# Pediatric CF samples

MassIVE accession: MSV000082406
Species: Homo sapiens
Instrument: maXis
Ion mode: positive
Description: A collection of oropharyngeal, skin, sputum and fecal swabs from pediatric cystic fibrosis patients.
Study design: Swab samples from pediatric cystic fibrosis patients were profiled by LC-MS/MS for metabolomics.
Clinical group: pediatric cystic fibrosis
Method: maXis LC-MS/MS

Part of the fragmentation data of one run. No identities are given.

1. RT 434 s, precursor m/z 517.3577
dominant, > 20 %: [133.0828, 177.1087, 221.1384, 515.3712]
intermediate, 5–20 %: [89.0546, 134.0867, 135.0932, 199.1210, 222.1380, 283.1727]

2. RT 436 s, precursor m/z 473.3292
dominant, > 20 %: [89.0546, 133.0818, 177.1098, 221.1375]
intermediate, 5–20 %: [87.0379, 261.1087, 283.1738, 333.1866, 334.1885, 377.2139]

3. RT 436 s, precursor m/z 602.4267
dominant, > 20 %: [133.0824, 365.1349]
intermediate, 5–20 %: [163.0729, 177.1065, 261.1075, 301.1413, 366.1369, 385.3439, 600.4600, 602.4240]

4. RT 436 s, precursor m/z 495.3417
dominant, > 20 %: [89.0535, 133.0813, 177.1082, 221.1348, 241.2130]
intermediate, 5–20 %: [87.0408, 283.1711, 309.1906, 333.1959, 375.1971]

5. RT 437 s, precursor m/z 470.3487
dominant, > 20 %: [89.0555, 133.0815, 177.1087, 221.1363]
intermediate, 5–20 %: [102.0611, 133.0597, 265.1627, 283.1718, 289.1591, 375.1989]

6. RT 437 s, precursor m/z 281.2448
dominant, > 20 %: [121.0235, 149.0202]
intermediate, 5–20 %: [95.0820, 150.0230]

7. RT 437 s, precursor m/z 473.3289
dominant, > 20 %: [89.0565, 133.0811, 177.1088]
intermediate, 5–20 %: [265.1620, 283.1678, 289.1568, 333.1905, 471.1422, 471.1671, 471.2898]

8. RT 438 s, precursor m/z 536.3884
dominant, > 20 %: [89.0546, 133.0818, 177.1080, 221.1352]
intermediate, 5–20 %: [117.0874, 124.0750, 175.0942, 227.2348, 239.1464, 283.1722]

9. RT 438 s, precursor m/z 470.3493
dominant, > 20 %: [89.0542, 133.0822, 149.0564, 177.1108, 221.1369, 251.0526, 283.1739]
intermediate, 5–20 %: [175.0899, 333.1888, 451.3643]

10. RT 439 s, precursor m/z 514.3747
dominant, > 20 %: [133.0816, 177.1085, 221.1338]
intermediate, 5–20 %: [89.0545, 175.0908, 195.1200, 239.1439, 271.2607, 283.1707, 333.1900]

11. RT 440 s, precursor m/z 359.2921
dominant, > 20 %: [105.0295, 163.0716]
intermediate, 5–20 %: [93.0655, 106.0323, 107.0803, 109.0990, 121.0246, 121.0970, 135.1132, 149.1288]

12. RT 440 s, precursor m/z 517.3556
dominant, > 20 %: [89.0541, 133.0822, 177.1081, 221.1348, 283.1754, 333.1866, 515.1657, 515.3693]
intermediate, 5–20 %: [289.1617, 309.1896]

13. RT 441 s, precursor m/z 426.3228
dominant, > 20 %: [89.0562, 133.0818, 177.1096, 221.1350, 393.3436]
intermediate, 5–20 %: [85.0209, 131.0493, 162.9742, 239.1405, 424.1868]

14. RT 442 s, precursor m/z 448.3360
dominant, > 20 %: [89.0552, 133.0826, 177.1097, 221.1345]
intermediate, 5–20 %: [133.1255, 149.0558, 187.0205, 195.1180, 333.1845, 411.3547]

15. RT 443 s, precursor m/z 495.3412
dominant, > 20 %: [133.0813, 177.1087, 241.2118, 283.1718]
intermediate, 5–20 %: [117.0896, 144.0744, 183.2085, 239.1500, 378.2137, 495.3403]

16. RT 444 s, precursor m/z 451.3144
dominant, > 20 %: [89.0570, 133.0817, 177.1085, 221.1337]
intermediate, 5–20 %: [102.0612, 117.0860, 175.0914, 289.1583, 333.1795, 433.1915]

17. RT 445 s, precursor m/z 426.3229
dominant, > 20 %: [85.0236, 89.0569, 133.0818, 177.1084]
intermediate, 5–20 %: [117.0854, 221.1346, 247.2345, 331.1705, 333.1834, 367.2797]

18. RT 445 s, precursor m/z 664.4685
dominant, > 20 %: [664.4675]
intermediate, 5–20 %: [365.1343]
minor, ≤ 5 %: [133.0829, 184.0722, 319.2242, 337.1002, 366.1404, 367.1320, 379.1487]

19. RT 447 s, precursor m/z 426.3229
dominant, > 20 %: [85.0232, 95.0817, 133.0820, 177.1101, 221.1360, 239.1421, 333.1878, 367.2753, 377.2087, 424.1807]

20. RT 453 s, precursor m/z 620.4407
dominant, > 20 %: [323.2526, 620.4401]
intermediate, 5–20 %: [319.2212, 324.2565, 359.2616]

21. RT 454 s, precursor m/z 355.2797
dominant, > 20 %: [355.2791]
intermediate, 5–20 %: [107.0788, 321.2063, 339.2189]
minor, ≤ 5 %: [91.0491, 121.0944, 187.1448, 229.1023, 237.0535, 245.1881]

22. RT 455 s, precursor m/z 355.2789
dominant, > 20 %: [339.2141, 355.2785]
intermediate, 5–20 %: [105.0330, 135.0789, 221.1227, 305.2400, 321.2074, 341.2534]
minor, ≤ 5 %: [137.0554, 262.1187]

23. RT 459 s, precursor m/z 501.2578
dominant, > 20 %: [215.0412, 445.1954, 501.2567]
intermediate, 5–20 %: [343.1274, 345.1463, 371.1199, 399.1858, 401.2016, 427.1857, 446.2002]

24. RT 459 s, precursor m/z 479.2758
dominant, > 20 %: [136.9963, 191.0072, 219.0029]
intermediate, 5–20 %: [89.0549, 133.0832, 147.0172, 177.1103, 200.9925, 237.0145, 283.1721]

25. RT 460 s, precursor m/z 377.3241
dominant, > 20 %: [165.1371, 361.3531]
intermediate, 5–20 %: [89.0528, 133.0835, 138.0895, 149.1040, 264.2672, 323.2084, 339.2174, 359.3425]

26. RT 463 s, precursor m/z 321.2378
dominant, > 20 %: [89.0180, 99.0023, 145.0818]
intermediate, 5–20 %: [100.9858, 117.0147, 128.9821, 217.0690, 321.2390]
minor, ≤ 5 %: [121.0587, 155.0694]

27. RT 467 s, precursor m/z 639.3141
dominant, > 20 %: [325.1962, 337.1030]
intermediate, 5–20 %: [326.2014, 338.1073]

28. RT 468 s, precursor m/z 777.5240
dominant, > 20 %: [355.2796, 445.2299, 446.2330]
intermediate, 5–20 %: [356.2842]
minor, ≤ 5 %: [389.1671]

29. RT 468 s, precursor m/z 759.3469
dominant, > 20 %: [184.0702, 445.2307, 446.2332]
intermediate, 5–20 %: [447.2360]
minor, ≤ 5 %: [389.1703]

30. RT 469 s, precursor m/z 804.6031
dominant, > 20 %: [89.0533, 113.1288, 133.0821, 177.1077, 197.2222, 221.1316, 329.2985, 461.2250, 787.5820, 804.6100]

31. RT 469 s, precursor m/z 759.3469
dominant, > 20 %: [445.2299, 446.2341]
intermediate, 5–20 %: [184.0704, 389.1682]

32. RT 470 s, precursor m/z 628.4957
dominant, > 20 %: [325.1964, 326.1999, 337.1021]
intermediate, 5–20 %: [133.0819, 149.0546, 311.2556, 312.2562, 338.1066, 395.3654]
minor, ≤ 5 %: [413.3713]

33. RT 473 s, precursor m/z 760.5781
dominant, > 20 %: [177.1096, 184.0698, 445.2318]
intermediate, 5–20 %: [89.0562, 133.0824, 221.1367, 446.2350, 743.5674, 758.5748, 760.5742]

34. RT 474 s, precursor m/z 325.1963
dominant, > 20 %: [186.2179]
intermediate, 5–20 %: [101.0037, 161.0962, 166.0475, 178.1565, 184.2054, 220.0797, 223.1548, 317.1764]
minor, ≤ 5 %: [131.0576]

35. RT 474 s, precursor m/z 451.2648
dominant, > 20 %: [451.2606]
intermediate, 5–20 %: [89.0482, 91.0525, 93.0630, 119.0824, 133.0841, 139.0701, 179.0665, 235.1213, 419.3182]

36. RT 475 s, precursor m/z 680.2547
dominant, > 20 %: [337.1013, 365.1328, 366.1369, 677.4803]
intermediate, 5–20 %: [338.1028, 678.4838]

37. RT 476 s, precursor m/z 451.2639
dominant, > 20 %: [451.2669]
intermediate, 5–20 %: [103.0304, 112.9962, 121.1019, 133.0836, 197.1316, 201.1579, 247.1749, 297.2253, 395.2001]

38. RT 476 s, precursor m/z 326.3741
dominant, > 20 %: [186.2161, 326.3752]
intermediate, 5–20 %: [184.2015, 187.2221]
minor, ≤ 5 %: [98.0237, 117.0317, 185.2036, 185.8279, 193.0452, 240.1099]

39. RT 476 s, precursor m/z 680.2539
dominant, > 20 %: [337.1030, 365.1334, 677.4771]
intermediate, 5–20 %: [338.1070, 366.1360, 367.1357, 678.4794]

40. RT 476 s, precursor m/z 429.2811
dominant, > 20 %: [179.0654, 311.2920]
intermediate, 5–20 %: [82.0572, 105.0635, 125.0560, 151.0777, 159.1137, 197.0842, 207.0560, 337.2002]

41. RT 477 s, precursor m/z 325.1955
dominant, > 20 %: [186.2186, 187.2240]
intermediate, 5–20 %: [106.0763, 131.0834, 135.1141, 184.2013, 225.0628, 234.1103, 251.1136, 308.2921]

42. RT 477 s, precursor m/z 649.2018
dominant, > 20 %: [337.1014, 649.2025]
intermediate, 5–20 %: [149.0568, 338.1046]
minor, ≤ 5 %: [365.1324]

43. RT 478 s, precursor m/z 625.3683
dominant, > 20 %: [311.2535, 337.1024, 338.1042]
intermediate, 5–20 %: [133.0832, 163.0728, 611.4724]
minor, ≤ 5 %: [177.1075, 261.1030, 312.2555, 429.3687]

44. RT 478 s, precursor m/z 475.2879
dominant, > 20 %: [123.0041, 141.0144, 159.0266, 169.0093, 187.0197]
intermediate, 5–20 %: [113.0172, 150.9991, 173.1294, 197.0045, 215.0164]

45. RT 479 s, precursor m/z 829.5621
dominant, > 20 %: [355.2795]
intermediate, 5–20 %: [184.0710, 356.2860, 497.2677]

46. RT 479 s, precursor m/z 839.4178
dominant, > 20 %: [497.2701, 498.2722]
intermediate, 5–20 %: [365.1309]
minor, ≤ 5 %: [369.2908]

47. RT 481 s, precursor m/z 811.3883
dominant, > 20 %: [184.0711, 497.2703]
intermediate, 5–20 %: [337.1035, 498.2717, 809.5483]

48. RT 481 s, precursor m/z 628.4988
dominant, > 20 %: [133.0828, 163.0721, 261.1085, 337.1035, 338.1059, 409.1231, 410.1299, 507.1999]
intermediate, 5–20 %: [177.1066, 311.2533]

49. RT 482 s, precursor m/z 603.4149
dominant, > 20 %: [261.1093, 365.1311, 601.4069, 603.4206]
intermediate, 5–20 %: [163.0748, 177.1088, 366.1353, 521.2380, 597.3789, 597.8815]

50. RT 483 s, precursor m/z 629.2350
dominant, > 20 %: [261.1052, 409.1260, 629.2346]
intermediate, 5–20 %: [133.0812, 177.1084, 337.0983, 338.1006, 410.1283, 507.1953]
minor, ≤ 5 %: [325.1951]

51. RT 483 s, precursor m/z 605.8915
dominant, > 20 %: [117.0862, 337.1022, 365.1370, 366.1356, 395.3653, 597.3759, 603.3922, 603.4394]
intermediate, 5–20 %: [133.0833, 163.0719]

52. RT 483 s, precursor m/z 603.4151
dominant, > 20 %: [365.1344, 366.1348, 601.4054]
intermediate, 5–20 %: [117.0878, 133.0816, 261.1037, 337.1045, 597.3659, 597.8850, 603.4107]

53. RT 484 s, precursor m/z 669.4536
dominant, > 20 %: [133.0824, 177.1097, 325.1949, 337.1024, 355.2758, 365.1354, 655.4958]
intermediate, 5–20 %: [459.2758, 663.4169, 667.4327]

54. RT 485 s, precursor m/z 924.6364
dominant, > 20 %: [922.0070, 923.0121]
intermediate, 5–20 %: [907.6099, 908.6158]
minor, ≤ 5 %: [133.0834]

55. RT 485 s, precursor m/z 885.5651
dominant, > 20 %: [885.5649]
intermediate, 5–20 %: [133.0805, 183.0404, 412.9612, 437.3097, 533.3707, 606.6241, 864.5591, 883.4335, 883.5973]

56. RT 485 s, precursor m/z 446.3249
dominant, > 20 %: [136.0708, 165.0508, 182.0784, 443.3309]
intermediate, 5–20 %: [109.0962, 119.0487, 123.0764, 167.0660, 195.0649, 444.3366]

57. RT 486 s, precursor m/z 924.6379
dominant, > 20 %: [922.0081, 923.0125]
intermediate, 5–20 %: [149.0556, 907.6091, 908.6084]

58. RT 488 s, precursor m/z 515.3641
dominant, > 20 %: [303.1815, 305.2153, 513.3565, 515.3703]
intermediate, 5–20 %: [285.1710, 306.2152, 307.2141, 397.2793, 398.2729, 415.2849]

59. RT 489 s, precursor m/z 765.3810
dominant, > 20 %: [337.1010, 451.2648, 452.2668]
intermediate, 5–20 %: [133.0814, 338.1068, 453.2704]

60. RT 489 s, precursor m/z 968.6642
dominant, > 20 %: [133.0840, 951.6408, 952.6469]
intermediate, 5–20 %: [141.1600, 273.2433, 395.3589, 413.9596, 474.5051, 953.6548, 954.6259]

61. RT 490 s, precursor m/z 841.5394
dominant, > 20 %: [841.5363]
intermediate, 5–20 %: [365.1327, 367.1187, 499.3929, 525.2972, 529.3470, 821.5620]
minor, ≤ 5 %: [133.0796, 451.2851, 527.2931]

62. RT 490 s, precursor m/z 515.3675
dominant, > 20 %: [303.1860, 305.2118, 307.2065, 399.2803, 400.2832, 457.3226, 481.2725, 513.3583]
intermediate, 5–20 %: [306.2163, 455.3084]

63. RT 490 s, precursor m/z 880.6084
dominant, > 20 %: [141.1592, 229.2098, 337.1051, 451.2614, 863.5835, 864.5933]
intermediate, 5–20 %: [89.0541, 169.0251, 452.2639, 865.6051]

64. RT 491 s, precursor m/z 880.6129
dominant, > 20 %: [863.5798, 864.5833]
intermediate, 5–20 %: [85.0967, 133.0841, 142.1685, 177.1085, 567.3231, 635.3768, 723.4304, 865.5939]

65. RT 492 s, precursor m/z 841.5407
dominant, > 20 %: [841.5411]
intermediate, 5–20 %: [133.0855, 361.1965, 365.1443, 445.3170, 497.2699, 839.5537]
minor, ≤ 5 %: [217.1523, 500.3704, 821.5753]

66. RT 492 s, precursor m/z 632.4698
dominant, > 20 %: [133.0833, 149.0928, 334.2827, 337.1001, 499.1921, 513.3496, 621.4093, 630.3794, 630.8788, 632.4657]

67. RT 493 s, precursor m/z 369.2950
dominant, > 20 %: [369.2950]
intermediate, 5–20 %: [97.0715, 114.0905, 132.0968, 197.0441, 199.0507, 212.2308, 263.0756, 305.2161, 335.1086]

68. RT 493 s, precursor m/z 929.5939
dominant, > 20 %: [337.1038, 929.5919]
intermediate, 5–20 %: [149.0542, 233.0753, 411.3586, 615.5241, 616.5276, 908.6230, 909.6150, 927.4608]

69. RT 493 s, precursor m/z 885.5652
dominant, > 20 %: [885.5652]
intermediate, 5–20 %: [131.0679, 233.2254, 309.2685, 690.6435, 865.6011]
minor, ≤ 5 %: [93.0579, 217.1015, 365.1400, 864.5955]

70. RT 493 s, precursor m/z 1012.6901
dominant, > 20 %: [995.6636, 996.6655]
intermediate, 5–20 %: [117.0927, 177.1084, 273.2342, 337.1108, 532.7554, 547.3253, 705.4190, 997.6626]

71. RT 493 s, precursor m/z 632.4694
dominant, > 20 %: [133.0865, 151.1089, 164.9162, 177.1087, 289.2442, 317.2142, 333.2714, 337.1018, 630.3801, 630.8751]

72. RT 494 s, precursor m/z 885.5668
dominant, > 20 %: [885.5674]
intermediate, 5–20 %: [571.2984, 864.5923, 865.6068]
minor, ≤ 5 %: [149.0721, 283.0242, 365.1304, 413.8886, 445.3225, 606.2953]

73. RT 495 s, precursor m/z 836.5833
dominant, > 20 %: [133.0798, 141.1599, 819.5623, 820.5635]
intermediate, 5–20 %: [221.1324, 229.2138, 319.1179, 413.3269, 833.4934, 833.5815]

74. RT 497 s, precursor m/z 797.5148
dominant, > 20 %: [797.5169]
intermediate, 5–20 %: [184.0698, 337.1029, 365.1301, 479.2600, 484.3737, 485.3471, 776.5334]
minor, ≤ 5 %: [311.1870, 446.2767]

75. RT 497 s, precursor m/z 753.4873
dominant, > 20 %: [753.4841]
intermediate, 5–20 %: [184.0702, 337.1036, 437.2446, 437.3136, 439.2708, 439.3087, 445.3119, 489.3366, 751.5104]

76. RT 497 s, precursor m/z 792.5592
dominant, > 20 %: [99.1094, 133.0817, 184.0667, 273.2420, 337.1001, 477.2238, 479.2586, 635.3804, 775.5283, 776.5268]

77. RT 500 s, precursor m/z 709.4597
dominant, > 20 %: [184.0684, 365.1332, 366.1340, 709.4590]
intermediate, 5–20 %: [337.1045, 367.1135, 369.2953, 707.4582]
minor, ≤ 5 %: [367.1336]

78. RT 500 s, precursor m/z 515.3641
dominant, > 20 %: [513.3572, 515.3682]
intermediate, 5–20 %: [163.1088, 195.0430, 367.1136, 397.2682, 399.3625, 411.1344, 459.2165, 499.3371]

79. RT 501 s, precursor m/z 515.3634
dominant, > 20 %: [397.2687, 513.3572, 515.3705]
intermediate, 5–20 %: [87.0393, 177.1046, 261.1065, 398.2708, 455.3129, 473.2964, 512.3438]

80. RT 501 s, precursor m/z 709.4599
dominant, > 20 %: [184.0707, 365.1342, 366.1361, 709.4611]
intermediate, 5–20 %: [337.1006]
minor, ≤ 5 %: [401.2840]

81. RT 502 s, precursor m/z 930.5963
dominant, > 20 %: [337.1006, 930.5932]
intermediate, 5–20 %: [338.1040, 464.0472, 499.3623, 615.4346, 615.5237, 616.5416, 909.6166, 928.4695]

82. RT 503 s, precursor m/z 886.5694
dominant, > 20 %: [886.5681]
intermediate, 5–20 %: [337.1010, 367.1085, 461.3260, 571.3024, 584.2505, 635.3367, 883.5170]
minor, ≤ 5 %: [349.1957, 595.3135]

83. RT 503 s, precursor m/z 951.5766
dominant, > 20 %: [951.5765]
intermediate, 5–20 %: [133.0800, 177.1088, 311.2589, 365.1361, 541.6637, 619.7981, 632.6534, 945.4208, 949.6370]

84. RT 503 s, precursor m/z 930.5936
dominant, > 20 %: [337.1012, 615.5327, 930.5990]
intermediate, 5–20 %: [85.0943, 337.2728, 338.2913, 445.3128, 533.3579, 909.5962, 928.4402]

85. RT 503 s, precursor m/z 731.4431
dominant, > 20 %: [184.0703, 417.2953, 731.4442]
intermediate, 5–20 %: [185.0683, 189.1109, 337.0983, 365.1341, 590.5275, 615.4312, 729.4152]

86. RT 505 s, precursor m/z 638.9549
dominant, > 20 %: [117.0866, 233.1733, 325.1972, 337.1022]
intermediate, 5–20 %: [100.0802, 115.0714, 175.1318, 176.1315, 326.1950, 389.2420]

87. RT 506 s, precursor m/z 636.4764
dominant, > 20 %: [117.0902, 175.1294, 233.1687, 325.2011, 337.1012, 365.1372, 633.4746, 634.4658]
intermediate, 5–20 %: [349.2524, 407.2997]

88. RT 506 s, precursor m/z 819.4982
dominant, > 20 %: [477.3306, 819.4960]
intermediate, 5–20 %: [133.0788, 184.0730, 209.1304, 229.2069, 243.1428, 365.1296, 477.2170]
minor, ≤ 5 %: [141.1572]

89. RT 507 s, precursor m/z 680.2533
dominant, > 20 %: [337.1027, 365.1346, 366.1360]
intermediate, 5–20 %: [338.1072]

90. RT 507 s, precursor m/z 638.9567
dominant, > 20 %: [117.0859, 175.1285, 325.1981, 337.1032]
intermediate, 5–20 %: [186.1206, 233.1734, 291.2118, 326.1988, 338.1078, 505.3384]

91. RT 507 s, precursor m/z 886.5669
dominant, > 20 %: [886.5718]
intermediate, 5–20 %: [417.4383, 533.3630]
minor, ≤ 5 %: [328.2267, 365.1405, 427.3301, 471.7072, 575.4929, 627.5383, 865.5934]

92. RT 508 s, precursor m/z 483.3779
dominant, > 20 %: [483.3770]
intermediate, 5–20 %: [481.3668]
minor, ≤ 5 %: [229.1935, 230.0952, 261.2603, 337.0988, 357.2856, 366.2901, 396.3832, 441.3410]

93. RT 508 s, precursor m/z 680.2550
dominant, > 20 %: [337.1020, 365.1343, 366.1403]
intermediate, 5–20 %: [338.1059]
minor, ≤ 5 %: [367.1422]

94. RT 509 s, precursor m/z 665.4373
dominant, > 20 %: [337.1031, 365.1292, 665.4351]
intermediate, 5–20 %: [338.0992, 353.2255, 387.2476, 445.3099, 645.4479, 663.4413, 663.4854]

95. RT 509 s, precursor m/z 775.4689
dominant, > 20 %: [184.0706, 775.4719]
intermediate, 5–20 %: [133.0870, 185.0713, 416.3050, 773.4711]
minor, ≤ 5 %: [337.1069, 431.3155, 575.4907, 772.5508]

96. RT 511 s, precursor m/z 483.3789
dominant, > 20 %: [481.2726, 483.3740]
intermediate, 5–20 %: [133.0950, 173.1196, 203.1023, 425.2100, 481.3690, 481.4202]
minor, ≤ 5 %: [185.1352, 233.0729]

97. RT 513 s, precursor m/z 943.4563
dominant, > 20 %: [601.3093, 602.3123]
intermediate, 5–20 %: [481.2787, 483.3788, 484.3813, 603.3147]

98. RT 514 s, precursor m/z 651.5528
dominant, > 20 %: [337.1021, 338.1060]
intermediate, 5–20 %: [337.2692]

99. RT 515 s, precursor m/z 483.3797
dominant, > 20 %: [483.3786]
intermediate, 5–20 %: [481.2833, 481.3592]
minor, ≤ 5 %: [98.9813, 135.0390, 135.1102, 337.1048, 358.2389, 425.2065, 480.3462]

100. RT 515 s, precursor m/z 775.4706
dominant, > 20 %: [184.0706, 775.4752]
intermediate, 5–20 %: [463.3120, 773.4930, 773.5424]
minor, ≤ 5 %: [89.0595, 122.0994, 163.0685, 309.2743, 772.5714]

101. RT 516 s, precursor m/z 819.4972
dominant, > 20 %: [184.0690, 365.1336, 819.4981]
intermediate, 5–20 %: [479.2542, 481.2680]
minor, ≤ 5 %: [280.2290, 315.2407, 481.3257, 482.2816, 816.6036]

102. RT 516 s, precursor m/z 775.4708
dominant, > 20 %: [184.0706, 775.4693]
intermediate, 5–20 %: [213.1088, 321.2398, 337.1045, 337.1413, 463.3192, 772.4728]
minor, ≤ 5 %: [371.2177, 464.3094]

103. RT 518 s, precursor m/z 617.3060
dominant, > 20 %: [315.0948, 615.4568, 617.3057]
intermediate, 5–20 %: [179.0642, 269.1326, 317.1687, 335.1676, 389.1661, 615.4188, 615.5380]

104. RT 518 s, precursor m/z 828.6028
dominant, > 20 %: [184.0698, 309.2770]
intermediate, 5–20 %: [310.2813, 483.3770, 515.3511, 828.6057]
minor, ≤ 5 %: [185.0719, 311.2834, 647.4990, 811.5918]

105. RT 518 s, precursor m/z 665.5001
dominant, > 20 %: [117.0860, 175.1316, 233.1730, 337.1029, 338.1050, 365.1339]
intermediate, 5–20 %: [157.1186, 291.2158, 325.1929, 663.4542]

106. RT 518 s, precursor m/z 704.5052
dominant, > 20 %: [184.0718, 365.1349]
intermediate, 5–20 %: [157.1205, 163.0718, 337.0970, 366.1410, 687.4753, 701.4484, 702.4308]
minor, ≤ 5 %: [213.0456]

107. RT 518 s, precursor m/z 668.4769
dominant, > 20 %: [175.1299, 283.2602, 325.2012, 365.1344, 665.4343, 666.4437]
intermediate, 5–20 %: [117.0860, 118.0930, 337.0988, 349.2537]

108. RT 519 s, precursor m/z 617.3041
dominant, > 20 %: [315.0959, 317.1716, 617.3021]
intermediate, 5–20 %: [179.0705, 259.0334, 269.1321, 331.0911, 389.1670, 615.4630, 615.5252]

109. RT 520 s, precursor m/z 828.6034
dominant, > 20 %: [184.0697, 309.2752, 310.2813]
intermediate, 5–20 %: [185.0778, 371.2243, 485.3933, 513.3420, 515.3673, 826.6785, 828.6102]

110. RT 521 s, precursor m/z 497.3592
dominant, > 20 %: [133.0970, 261.1071, 365.1978, 495.3350, 497.3575]
intermediate, 5–20 %: [109.0966, 366.2000, 381.2753, 451.0697, 482.4366]

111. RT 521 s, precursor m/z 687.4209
dominant, > 20 %: [687.4177]
intermediate, 5–20 %: [325.2132, 337.0974, 365.1327, 684.4500]
minor, ≤ 5 %: [177.1096, 280.2756, 315.0974, 377.1794, 685.4839]

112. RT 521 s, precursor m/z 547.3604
dominant, > 20 %: [177.0506, 179.0644, 207.0639, 223.0580, 241.0659, 251.0488, 252.0551, 269.0658, 337.1072, 547.3603]

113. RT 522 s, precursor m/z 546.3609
dominant, > 20 %: [177.0520, 179.0675, 223.0560, 241.0673, 251.0517, 269.0652]
intermediate, 5–20 %: [207.0628, 252.0560, 325.1253, 337.1023]

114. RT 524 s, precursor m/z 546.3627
dominant, > 20 %: [177.0517, 223.0570, 251.0523, 269.0625]
intermediate, 5–20 %: [179.0664, 207.0623, 252.0558, 279.1192, 325.1230, 337.1015]

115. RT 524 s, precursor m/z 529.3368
dominant, > 20 %: [151.0730, 177.0500, 179.0659, 223.0574, 224.0612, 241.0686, 251.0506]
intermediate, 5–20 %: [195.0638, 321.2364, 527.3533]

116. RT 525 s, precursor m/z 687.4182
dominant, > 20 %: [687.4152]
intermediate, 5–20 %: [235.1253, 282.2777, 347.2501, 365.1308, 685.4944]
minor, ≤ 5 %: [123.1147, 245.1845, 337.1131, 369.2716]

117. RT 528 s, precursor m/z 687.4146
dominant, > 20 %: [355.2629, 687.4178]
intermediate, 5–20 %: [175.1335, 306.8491, 337.1043, 337.2506, 365.1317, 526.4645, 685.4583]
minor, ≤ 5 %: [319.2438]

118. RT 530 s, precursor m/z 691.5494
dominant, > 20 %: [365.1343]
intermediate, 5–20 %: [337.1004, 355.2546, 366.1393, 552.5400, 688.4145]
minor, ≤ 5 %: [233.1750, 351.2818, 688.4780, 689.4669]
